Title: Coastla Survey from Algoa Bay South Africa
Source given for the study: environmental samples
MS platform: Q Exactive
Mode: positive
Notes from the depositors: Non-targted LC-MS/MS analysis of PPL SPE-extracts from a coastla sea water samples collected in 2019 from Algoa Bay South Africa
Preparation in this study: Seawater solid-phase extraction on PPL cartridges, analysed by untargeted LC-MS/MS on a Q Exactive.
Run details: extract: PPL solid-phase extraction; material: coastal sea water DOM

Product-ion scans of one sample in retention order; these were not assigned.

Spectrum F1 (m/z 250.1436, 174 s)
small (0-5%): 118.064,162.091,172.112,176.106,190.122,204.120,217.093
medium (5-25%): 206.118,232.116
large (25-100%): 250.144

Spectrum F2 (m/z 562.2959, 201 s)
small (0-5%): 198.185,293.195,545.272
medium (5-25%): 264.168,291.179,406.242
large (25-100%): 309.190,421.254,449.248,562.297

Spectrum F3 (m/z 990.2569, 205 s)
small (0-5%): 254.046,380.040,428.041
medium (5-25%): 275.136,345.142,398.053
large (25-100%): 157.097

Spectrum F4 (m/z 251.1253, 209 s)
small (0-5%): 89.060,105.070,145.101,173.096,187.112,233.093,233.118
medium (5-25%): 87.045,191.106
large (25-100%): 251.124

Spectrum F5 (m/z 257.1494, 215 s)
medium (5-25%): 82.066,83.050,125.097,221.118
large (25-100%): 97.065,114.092,197.131,207.113,225.124,257.152

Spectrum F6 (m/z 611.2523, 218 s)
medium (5-25%): 104.939,143.118,151.000,329.125,441.417,450.031
large (25-100%): 421.166,611.250

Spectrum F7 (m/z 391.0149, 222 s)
small (0-5%): 345.009
medium (5-25%): 149.023,285.936,313.967,327.982,391.015
large (25-100%): 100.076,273.936,355.978,373.004

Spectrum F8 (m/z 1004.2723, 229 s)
small (0-5%): 257.124,280.026,380.041,398.053,428.045
medium (5-25%): 254.046,275.135,345.140
large (25-100%): 157.097

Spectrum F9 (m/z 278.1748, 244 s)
small (0-5%): 218.117
medium (5-25%): 228.102
large (25-100%): 246.112,278.175

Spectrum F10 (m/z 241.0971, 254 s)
medium (5-25%): 107.086,110.060,111.044,163.112,181.075,205.122,223.134
large (25-100%): 97.065,223.086,241.096

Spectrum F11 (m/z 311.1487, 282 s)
large (25-100%): 137.060,167.070,187.112,205.122,229.122,233.117,257.117,275.128,293.138,311.146

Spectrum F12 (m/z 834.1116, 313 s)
medium (5-25%): 84.081,287.010,589.022,607.032,625.045,699.057,816.105,834.124
large (25-100%): 717.070,745.062

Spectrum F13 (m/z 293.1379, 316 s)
large (25-100%): 99.044,121.065,173.096,187.112,215.107,229.122,233.117,257.117,275.128,293.137

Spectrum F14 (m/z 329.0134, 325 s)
small (0-5%): 93.070,95.050,105.070,107.086,109.065,109.102,119.086,123.081,311.169
large (25-100%): 329.014

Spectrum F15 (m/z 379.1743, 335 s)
medium (5-25%): 93.070,95.086,107.086,109.065,117.055,119.086,135.081,157.101,361.164
large (25-100%): 379.172

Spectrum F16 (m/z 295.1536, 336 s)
medium (5-25%): 127.075,249.148
large (25-100%): 109.065,137.060,217.122,231.138,257.128,259.133,277.143,295.151

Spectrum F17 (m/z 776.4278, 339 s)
medium (5-25%): 422.273,534.336,640.339,657.368,714.427,733.425,759.396
large (25-100%): 776.427

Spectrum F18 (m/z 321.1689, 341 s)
medium (5-25%): 91.055,107.086,148.075,230.144,257.152,261.148,285.149,303.125,303.159
large (25-100%): 321.168

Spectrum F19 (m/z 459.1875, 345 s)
medium (5-25%): 272.140,343.168,367.139,371.157,414.166,416.181,441.182,442.158
large (25-100%): 388.187,459.188

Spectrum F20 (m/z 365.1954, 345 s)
medium (5-25%): 99.044,107.086,109.065,119.086,121.101,135.080,149.096,329.175,347.186
large (25-100%): 365.194

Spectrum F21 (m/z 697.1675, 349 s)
medium (5-25%): 321.016,329.090,370.069,404.091,415.091,448.104,577.147
large (25-100%): 449.112,475.091,697.167

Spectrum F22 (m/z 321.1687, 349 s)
medium (5-25%): 95.086,105.070,109.065,133.101,215.143,243.138,247.131,261.148,303.160
large (25-100%): 321.168

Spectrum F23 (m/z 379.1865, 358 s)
small (0-5%): 215.119
medium (5-25%): 81.034,203.118,287.138,325.153,343.164
large (25-100%): 245.128,257.128,361.175,379.185

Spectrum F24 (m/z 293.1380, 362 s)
medium (5-25%): 167.070,215.107,233.117,239.107
large (25-100%): 101.060,187.112,229.122,257.117,275.128,293.137

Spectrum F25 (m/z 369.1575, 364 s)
medium (5-25%): 103.055,172.133,203.094,204.102,232.097,333.136,351.147
large (25-100%): 131.049,138.068

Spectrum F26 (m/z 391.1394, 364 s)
medium (5-25%): 131.049,185.128,214.086,253.095,315.170,373.164,391.136
large (25-100%): 149.023,311.136,355.161

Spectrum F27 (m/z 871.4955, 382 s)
medium (5-25%): 82.066,211.108,233.132,276.135,584.313,655.347
large (25-100%): 193.098,340.133,358.142,471.228

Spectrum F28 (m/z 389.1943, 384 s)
medium (5-25%): 99.044,109.065,121.102,135.080,149.024,163.112,165.091,371.149,371.191
large (25-100%): 389.194

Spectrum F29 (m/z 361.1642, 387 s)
medium (5-25%): 95.049,107.086,131.049,135.081,145.101,297.149,315.160,325.144,343.155
large (25-100%): 361.163

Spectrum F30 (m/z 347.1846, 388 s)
medium (5-25%): 107.086,121.101,135.081,145.101,269.154,283.169,311.165,329.143,329.178
large (25-100%): 347.184
